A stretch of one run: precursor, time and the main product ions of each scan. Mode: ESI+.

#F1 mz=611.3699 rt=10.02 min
245.078 4
257.081 7
313.147 7
396.252 4
467.288 4
540.829 7
541.334 4
554.327 4
597.880 7
611.370 100

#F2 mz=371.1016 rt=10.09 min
267.001 35
269.981 9
281.052 13
283.033 9
285.013 53
286.011 9
355.070 100
356.070 23
357.071 14
371.106 10

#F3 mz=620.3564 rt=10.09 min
86.096 16
326.128 6
354.134 16
355.139 7
404.162 8
465.237 6
487.145 8
618.376 7
618.856 16
620.359 100

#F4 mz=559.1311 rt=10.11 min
285.002 2
288.033 3
301.056 2
331.228 2
373.098 5
374.107 2
556.270 4
557.277 4
557.380 3
559.131 100

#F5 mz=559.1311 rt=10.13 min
260.034 5
267.008 5
357.064 5
372.101 5
381.212 5
556.290 5
557.226 6
557.286 11
557.381 12
559.133 100

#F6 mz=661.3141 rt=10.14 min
259.097 1
265.084 6
351.158 17
352.161 2
353.164 1
417.212 1
419.220 49
420.224 14
421.227 2
661.314 100

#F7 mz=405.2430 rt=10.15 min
131.049 4
175.039 4
189.055 7
213.092 4
243.102 36
244.107 16
245.116 17
403.188 7
403.227 5
405.243 100

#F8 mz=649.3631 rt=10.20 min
105.033 35
166.051 11
243.101 9
245.113 9
254.117 100
255.123 14
339.114 6
396.247 6
406.241 6
417.199 6

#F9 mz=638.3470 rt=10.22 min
121.029 7
161.132 23
166.050 21
189.051 7
200.085 6
203.070 25
234.121 7
243.103 100
244.108 29
396.255 31

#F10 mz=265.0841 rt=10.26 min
81.068 14
95.086 13
134.075 16
141.019 34
190.084 14
209.072 15
209.122 13
249.109 14
250.117 14
265.088 100

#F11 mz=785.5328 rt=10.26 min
229.085 2
265.085 6
313.146 2
381.297 21
382.307 5
383.231 2
427.226 100
428.228 34
429.234 5
527.266 2

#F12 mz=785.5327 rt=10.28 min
166.052 3
229.089 3
265.083 14
381.299 17
382.300 3
396.251 5
427.225 100
428.230 32
429.232 8
492.330 4

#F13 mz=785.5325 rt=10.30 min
166.049 13
265.081 6
285.112 9
313.142 7
326.108 7
396.254 19
427.224 100
428.230 34
429.234 11
783.478 6

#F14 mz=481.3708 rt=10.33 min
189.057 6
243.102 4
251.069 74
252.076 11
255.214 4
269.079 14
270.083 6
300.193 4
479.355 11
481.370 100

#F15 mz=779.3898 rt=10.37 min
229.086 6
296.055 23
297.060 5
311.078 7
326.103 100
327.106 20
384.145 28
385.152 8
615.499 6
616.509 3

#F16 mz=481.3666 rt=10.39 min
189.054 10
230.085 3
243.102 6
251.067 40
252.074 7
261.180 5
269.081 12
270.086 4
479.358 9
481.367 100

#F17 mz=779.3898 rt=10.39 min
268.064 5
282.077 4
296.054 23
311.081 12
326.103 100
327.106 21
384.142 27
385.149 8
386.152 5
615.503 10

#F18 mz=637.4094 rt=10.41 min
243.100 35
405.247 37
406.253 100
407.248 46
551.153 27
565.174 25
618.320 36
634.454 27
635.338 26
637.403 51

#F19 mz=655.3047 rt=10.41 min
229.087 20
251.067 50
267.065 17
427.228 100
428.229 39
445.234 13
460.228 13
653.337 18
653.430 15
655.300 15

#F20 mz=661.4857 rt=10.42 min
137.057 5
211.083 4
259.097 20
265.083 11
335.126 4
403.186 7
405.238 8
424.250 8
507.183 7
661.482 100

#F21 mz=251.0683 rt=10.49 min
81.034 6
115.966 6
121.065 10
123.046 11
151.078 6
195.074 5
227.889 7
233.072 6
235.076 5
251.070 100

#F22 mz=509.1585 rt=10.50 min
133.089 18
180.081 13
251.071 34
252.176 14
265.083 45
266.084 14
269.085 25
281.079 64
465.366 14
507.177 100

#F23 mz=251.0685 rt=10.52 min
85.066 10
117.043 7
131.047 7
146.059 8
155.979 8
195.066 22
228.085 8
229.161 12
241.176 7
251.070 100

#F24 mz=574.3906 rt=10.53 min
121.028 51
121.103 11
161.135 13
166.051 52
217.121 13
328.193 18
345.241 26
396.254 100
397.258 31
574.393 30

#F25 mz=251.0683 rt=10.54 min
123.041 14
123.083 7
138.103 6
139.987 6
166.088 6
179.068 6
194.100 7
195.066 9
223.945 9
251.072 100

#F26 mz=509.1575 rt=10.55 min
178.058 11
251.066 34
252.074 19
265.084 69
266.089 20
269.078 11
281.080 100
282.083 23
299.088 26
507.181 67

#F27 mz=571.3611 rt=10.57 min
125.055 27
166.049 19
217.123 51
243.173 16
289.180 35
345.241 100
346.239 21
360.232 24
361.230 14
396.249 27

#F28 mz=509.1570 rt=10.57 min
81.069 10
251.071 39
265.082 60
266.084 10
269.080 22
281.079 84
282.085 14
283.266 10
299.094 13
507.180 100

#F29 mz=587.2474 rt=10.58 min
125.057 2
161.135 2
239.068 2
265.084 5
267.064 2
281.079 4
345.241 7
346.247 1
585.419 2
587.247 100

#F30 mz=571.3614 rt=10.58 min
125.058 30
217.120 44
229.081 11
243.176 20
289.177 18
331.194 16
345.242 100
346.241 16
347.239 9
360.235 18

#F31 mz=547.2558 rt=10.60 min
185.043 5
211.073 7
227.068 4
229.086 5
230.042 6
258.035 16
259.041 4
273.059 100
274.061 19
275.054 5

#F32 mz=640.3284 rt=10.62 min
121.029 13
150.055 23
163.150 13
166.050 100
175.041 17
187.040 11
203.071 70
396.255 95
397.246 30
640.324 55

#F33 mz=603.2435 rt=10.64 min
211.115 9
243.170 7
265.087 6
267.064 100
268.067 20
281.082 6
313.052 30
314.057 7
345.238 12
603.243 27

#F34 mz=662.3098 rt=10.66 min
161.130 11
228.135 12
265.087 16
349.201 9
405.294 35
406.304 9
419.219 11
500.167 38
501.167 16
662.311 100

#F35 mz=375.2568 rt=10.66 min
115.022 13
116.020 6
135.034 8
143.017 100
144.965 6
145.008 6
161.027 11
189.054 15
213.049 13
255.061 6

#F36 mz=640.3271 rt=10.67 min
121.027 9
150.054 14
166.051 100
175.038 12
203.071 68
234.110 16
328.193 24
396.254 65
397.252 41
640.328 55

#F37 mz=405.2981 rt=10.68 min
115.053 10
163.154 12
189.056 15
203.068 8
255.100 16
334.114 17
335.126 48
336.128 9
403.184 39
405.299 100

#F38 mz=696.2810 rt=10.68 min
199.111 9
284.055 42
322.111 14
324.086 17
338.102 12
339.110 12
396.252 11
496.310 12
560.158 11
696.283 100

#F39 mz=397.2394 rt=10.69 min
123.042 44
166.050 83
183.074 18
201.168 18
208.093 17
209.077 30
395.168 17
395.205 26
395.268 20
397.235 100

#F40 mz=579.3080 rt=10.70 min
133.102 11
147.046 8
161.134 8
229.087 7
317.210 13
349.142 28
419.184 25
420.188 11
577.383 10
579.308 100

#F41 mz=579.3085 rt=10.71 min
251.079 5
265.082 8
349.142 34
350.146 11
353.309 5
419.188 15
420.197 6
577.291 5
577.410 9
579.309 100

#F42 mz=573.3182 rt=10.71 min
95.087 24
121.027 33
125.058 60
134.103 23
166.052 66
243.175 74
345.243 100
346.242 33
396.258 47
571.301 40

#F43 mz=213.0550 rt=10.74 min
115.956 9
124.993 13
128.061 9
129.071 13
139.988 11
143.986 13
157.068 12
169.064 14
185.062 28
213.058 100

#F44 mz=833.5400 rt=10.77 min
121.028 6
333.202 4
334.208 3
349.103 4
396.251 8
523.327 11
551.285 10
575.509 13
775.486 4
833.540 100

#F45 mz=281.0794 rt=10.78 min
86.062 13
95.084 27
111.118 11
135.082 13
135.120 15
153.120 12
218.866 11
247.176 13
264.231 14
281.081 100

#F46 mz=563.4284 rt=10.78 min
229.089 11
237.147 5
252.184 5
309.204 5
329.176 5
560.444 5
561.314 5
561.388 6
561.438 6
563.431 100

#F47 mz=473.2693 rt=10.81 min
211.077 14
229.087 11
242.092 9
257.082 24
271.100 11
273.057 8
313.144 100
314.148 25
417.203 18
473.270 29

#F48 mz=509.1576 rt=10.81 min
251.069 100
252.069 19
265.085 73
267.118 14
268.104 17
269.077 15
281.078 94
299.089 32
507.178 76
507.245 13

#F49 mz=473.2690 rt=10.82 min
203.033 15
215.035 6
229.085 10
257.081 18
259.097 8
271.098 5
313.144 100
314.149 14
417.205 13
473.269 42

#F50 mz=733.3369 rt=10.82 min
243.102 3
245.082 7
257.082 26
262.252 5
271.096 9
313.144 100
314.146 18
315.150 3
712.545 3
733.337 3

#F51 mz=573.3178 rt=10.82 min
81.031 21
119.082 8
121.025 7
125.058 30
217.118 11
243.172 46
331.230 8
345.241 100
346.245 26
570.306 8

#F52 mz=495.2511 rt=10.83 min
213.055 3
251.069 4
265.084 22
266.082 3
269.080 3
299.142 2
335.125 29
336.128 7
493.350 8
495.249 100

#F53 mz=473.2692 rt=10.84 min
211.076 9
229.087 11
243.102 9
257.078 14
259.094 11
271.093 10
313.144 100
314.147 31
417.208 32
473.271 59

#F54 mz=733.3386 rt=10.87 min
257.082 34
271.097 12
297.112 9
313.145 100
314.148 18
325.145 12
353.211 9
381.208 89
382.212 22
733.340 49

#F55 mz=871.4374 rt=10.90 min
265.082 28
291.099 100
292.102 27
439.113 64
459.213 51
508.186 90
509.188 25
619.268 30
620.268 23
703.334 32

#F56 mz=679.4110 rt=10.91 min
121.027 38
181.087 38
182.093 10
196.113 66
210.129 11
238.157 7
676.467 9
677.407 8
677.476 12
679.408 100

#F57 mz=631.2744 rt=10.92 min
166.046 6
205.050 8
227.031 65
297.073 8
301.046 11
396.255 7
403.192 12
404.192 7
629.449 11
631.272 100

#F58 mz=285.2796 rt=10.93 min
83.084 10
85.101 12
89.060 10
103.075 9
107.088 8
111.081 13
135.115 10
187.168 8
229.080 13
285.281 100

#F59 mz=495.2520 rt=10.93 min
123.040 5
251.067 13
257.064 5
265.085 16
267.110 11
335.129 50
335.991 5
336.128 21
493.212 9
495.251 100

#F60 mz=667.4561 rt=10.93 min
243.172 11
317.205 10
333.209 11
345.241 22
507.177 36
508.184 7
665.422 16
665.457 13
665.507 10
667.458 100

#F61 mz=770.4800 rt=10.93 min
115.056 6
121.026 18
161.134 8
199.111 7
212.142 7
238.088 7
566.385 7
752.465 8
767.372 9
770.479 100

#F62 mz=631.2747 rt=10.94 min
166.052 20
227.032 100
228.035 25
325.110 13
335.127 12
335.256 12
379.214 12
403.193 26
629.477 11
631.278 68

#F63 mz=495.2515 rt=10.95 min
229.092 7
251.069 25
265.084 100
266.092 16
267.099 33
335.126 27
336.132 9
493.322 9
493.372 8
495.250 53

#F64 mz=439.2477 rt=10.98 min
97.103 2
137.059 2
157.083 2
165.081 2
181.083 2
199.053 2
251.081 3
301.197 3
437.210 5
439.248 100

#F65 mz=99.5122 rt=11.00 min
79.000 11
80.996 6
87.005 12
88.001 17
97.009 100

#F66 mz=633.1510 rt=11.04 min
250.156 4
251.168 3
310.106 10
338.104 14
357.069 3
371.100 3
373.100 5
403.188 4
587.254 3
633.152 100

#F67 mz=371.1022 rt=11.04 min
91.055 25
116.071 19
258.079 27
266.993 21
269.136 19
285.012 21
303.019 20
355.074 100
357.068 21
369.140 38

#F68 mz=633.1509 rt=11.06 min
250.157 15
252.175 26
310.106 75
338.101 76
339.104 20
340.120 22
403.199 13
589.268 61
590.273 17
633.149 100

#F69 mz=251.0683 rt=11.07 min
81.071 7
111.043 6
117.958 7
122.967 7
129.061 8
137.055 6
153.057 6
155.011 7
195.056 8
251.070 100

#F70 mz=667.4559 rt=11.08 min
123.078 7
217.120 6
243.175 6
251.069 10
333.205 19
345.242 24
507.180 13
664.477 9
665.500 7
667.455 100

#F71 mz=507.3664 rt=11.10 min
195.101 5
229.085 14
251.069 13
251.127 6
251.170 3
265.084 17
281.077 33
299.088 9
446.098 3
507.368 100

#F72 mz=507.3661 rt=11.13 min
251.065 29
252.069 15
265.083 17
266.079 19
281.079 76
282.088 8
299.096 11
300.093 12
402.188 10
507.366 100

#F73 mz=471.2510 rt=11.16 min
189.051 17
197.081 13
229.086 45
243.107 24
267.098 14
313.142 22
402.177 59
403.180 33
469.209 13
471.255 100

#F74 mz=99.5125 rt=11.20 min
79.000 23
88.005 46
97.009 100
98.007 26

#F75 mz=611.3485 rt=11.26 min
166.050 19
211.081 19
219.175 29
350.146 15
439.203 33
525.284 30
593.341 100
594.336 24
609.342 14
611.344 42

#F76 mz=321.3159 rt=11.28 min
81.071 32
83.087 22
95.088 24
111.123 19
112.121 18
149.135 36
243.062 16
275.215 21
281.079 90
321.320 100

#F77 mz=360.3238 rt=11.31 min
101.070 9
110.105 10
115.074 10
123.078 9
130.086 9
166.132 12
193.113 10
213.047 10
215.196 9
360.324 100

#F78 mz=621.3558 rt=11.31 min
147.117 5
166.048 4
281.072 7
360.323 16
361.326 7
403.193 8
459.216 18
618.505 4
619.525 4
621.354 100

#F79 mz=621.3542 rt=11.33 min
81.070 10
360.229 11
360.329 11
403.188 27
459.206 10
562.292 13
581.382 12
619.345 12
619.448 13
621.358 100

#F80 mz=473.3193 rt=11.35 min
229.090 22
245.116 13
249.066 86
305.131 74
306.134 19
361.195 100
362.198 27
417.261 52
471.219 22
473.318 87

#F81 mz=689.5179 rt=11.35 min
175.040 2
229.086 5
230.097 2
309.124 2
349.135 2
396.261 2
580.781 1
669.571 1
687.484 5
689.518 100

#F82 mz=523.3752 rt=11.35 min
265.082 37
281.076 28
299.081 14
370.209 12
421.310 100
422.310 15
497.236 9
521.336 10
521.381 40
523.382 90

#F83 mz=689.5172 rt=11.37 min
117.070 1
187.995 1
229.085 5
327.146 1
342.304 1
368.181 1
622.737 1
687.385 1
687.476 5
689.516 100

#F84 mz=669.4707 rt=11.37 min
81.029 8
125.060 9
197.092 9
243.172 21
251.078 9
333.198 9
345.239 39
389.234 15
667.446 8
669.470 100

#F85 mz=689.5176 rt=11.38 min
131.079 3
231.062 6
269.077 4
349.153 3
407.217 3
548.529 4
670.404 5
686.471 4
687.479 8
689.518 100

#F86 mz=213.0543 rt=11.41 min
98.059 10
139.993 22
141.068 12
151.937 15
153.128 11
157.062 12
171.985 12
185.058 74
195.115 12
213.058 100

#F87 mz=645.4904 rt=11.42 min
161.136 6
266.094 4
335.183 9
389.221 5
579.403 5
642.433 5
643.316 4
643.459 23
643.603 5
645.494 100

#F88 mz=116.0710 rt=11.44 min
76.932 5
92.947 7
94.944 5
95.901 5
97.064 6
116.069 100

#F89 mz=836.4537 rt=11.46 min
121.030 29
155.087 24
166.050 74
173.096 61
189.055 49
269.118 78
396.256 100
397.259 32
441.207 34
579.403 29

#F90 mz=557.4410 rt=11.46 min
81.074 3
121.030 3
166.051 3
327.164 2
396.255 10
397.263 4
554.212 3
555.286 2
555.307 2
557.440 100

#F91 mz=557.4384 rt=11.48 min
121.029 7
166.050 18
262.250 6
268.063 5
338.098 4
381.217 4
396.256 19
554.217 7
555.222 5
557.439 100

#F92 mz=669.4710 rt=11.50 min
81.031 3
97.025 2
229.083 2
333.203 30
334.208 6
345.240 7
389.230 13
390.233 3
667.438 2
669.470 100

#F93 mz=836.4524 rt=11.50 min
121.028 36
155.085 18
166.051 52
173.096 54
189.055 28
269.117 55
396.257 100
397.257 35
441.209 37
573.491 25

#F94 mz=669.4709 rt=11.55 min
243.172 5
258.091 4
334.205 4
345.242 18
346.249 6
347.244 5
349.138 8
389.238 4
431.205 5
669.467 100

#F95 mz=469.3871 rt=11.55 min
189.051 4
223.093 5
229.085 10
251.124 5
313.095 4
383.301 4
467.225 6
467.272 4
467.377 6
469.388 100

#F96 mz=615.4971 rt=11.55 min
145.100 53
229.089 56
253.141 48
261.221 39
295.113 29
335.257 30
396.253 44
597.495 35
613.461 39
615.504 100

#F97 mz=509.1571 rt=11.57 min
245.115 16
251.070 45
265.078 33
266.090 18
269.072 17
281.078 96
299.093 17
507.181 100
507.316 16
507.367 20

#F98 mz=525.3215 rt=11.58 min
110.036 1
219.136 1
265.081 3
268.097 1
281.093 2
328.129 1
522.594 3
523.239 1
523.377 1
525.324 100

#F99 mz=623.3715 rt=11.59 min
153.053 4
217.125 6
311.286 5
339.149 4
403.190 100
404.195 29
405.205 5
621.303 5
621.349 5
623.372 83

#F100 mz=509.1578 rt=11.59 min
245.115 31
251.067 72
252.060 14
265.083 45
269.078 15
281.078 100
282.082 20
299.093 24
507.178 79
507.376 18

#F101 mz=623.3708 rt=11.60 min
81.071 3
233.190 3
403.187 77
404.191 25
405.193 3
447.246 3
621.304 10
621.369 4
621.440 4
623.373 100

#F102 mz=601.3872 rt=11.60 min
81.070 8
233.078 6
325.139 8
339.161 14
345.237 13
381.208 100
382.210 27
440.233 6
599.469 8
601.389 42

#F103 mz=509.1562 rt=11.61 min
205.084 11
251.070 30
256.262 10
265.084 36
267.097 11
281.075 43
283.264 16
300.091 10
507.177 100
507.453 9

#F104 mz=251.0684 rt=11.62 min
105.072 12
116.051 11
123.040 10
133.988 9
142.032 10
187.221 9
192.095 11
194.097 11
195.064 10
251.068 100

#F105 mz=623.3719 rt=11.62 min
166.049 13
233.193 20
355.079 8
396.253 19
403.187 49
404.192 11
621.303 13
621.373 11
621.478 8
623.371 100

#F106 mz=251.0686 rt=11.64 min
123.044 11
176.961 10
179.066 7
195.068 10
197.105 8
198.157 14
209.174 11
231.788 6
249.182 9
251.069 100

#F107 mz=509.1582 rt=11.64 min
226.120 17
252.074 16
265.082 40
269.075 16
281.078 91
282.083 12
299.092 13
507.179 100
507.407 14
507.435 12

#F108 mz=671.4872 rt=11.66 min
81.031 10
119.082 8
245.113 10
333.206 9
335.218 11
338.102 14
345.248 8
349.147 8
669.479 31
671.492 100

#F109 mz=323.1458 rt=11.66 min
211.074 15
213.058 17
239.064 14
241.046 24
255.066 30
281.079 44
294.080 26
297.111 20
309.102 20
323.150 100

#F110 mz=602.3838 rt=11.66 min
115.074 24
121.029 31
163.151 35
243.176 25
278.105 23
345.241 42
440.245 100
441.244 25
442.259 70
443.264 19

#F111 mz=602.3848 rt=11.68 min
81.030 31
177.127 23
243.169 25
278.101 31
345.240 100
440.246 80
441.255 25
442.259 63
599.329 30
602.390 27

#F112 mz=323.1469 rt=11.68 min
155.083 15
213.059 13
243.066 22
255.061 12
281.038 14
281.081 100
282.085 40
299.088 16
321.204 21
323.148 99

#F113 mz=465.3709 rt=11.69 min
186.956 8
229.086 17
270.863 7
299.074 9
303.154 16
307.122 8
310.999 7
409.238 7
427.359 24
465.367 100

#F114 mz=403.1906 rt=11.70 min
123.039 18
185.057 17
197.080 24
243.070 27
255.103 29
334.114 40
335.125 66
343.207 17
345.242 31
403.190 100

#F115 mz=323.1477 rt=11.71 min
237.107 7
239.069 20
242.836 8
243.068 10
261.891 7
281.076 26
282.083 8
299.089 9
321.157 11
323.146 100

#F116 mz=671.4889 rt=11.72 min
123.041 8
267.068 10
335.216 8
345.238 16
346.247 20
349.138 19
669.471 10
669.497 13
669.543 10
671.488 100

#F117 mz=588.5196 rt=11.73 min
243.172 21
264.268 30
265.271 17
282.278 29
300.286 28
345.246 28
552.495 25
570.512 61
571.512 28
588.523 100

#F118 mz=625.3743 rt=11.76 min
161.098 1
161.137 1
210.087 1
219.099 1
237.114 1
243.101 1
355.100 1
622.021 1
623.365 3
625.375 100

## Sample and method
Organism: Citrus sinensis
Instrument: maXis 4G
Preparation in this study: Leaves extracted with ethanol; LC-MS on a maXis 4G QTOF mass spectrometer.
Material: leaf
Method: maXis 4G LC-MS
Extract: ethanol
Dataset: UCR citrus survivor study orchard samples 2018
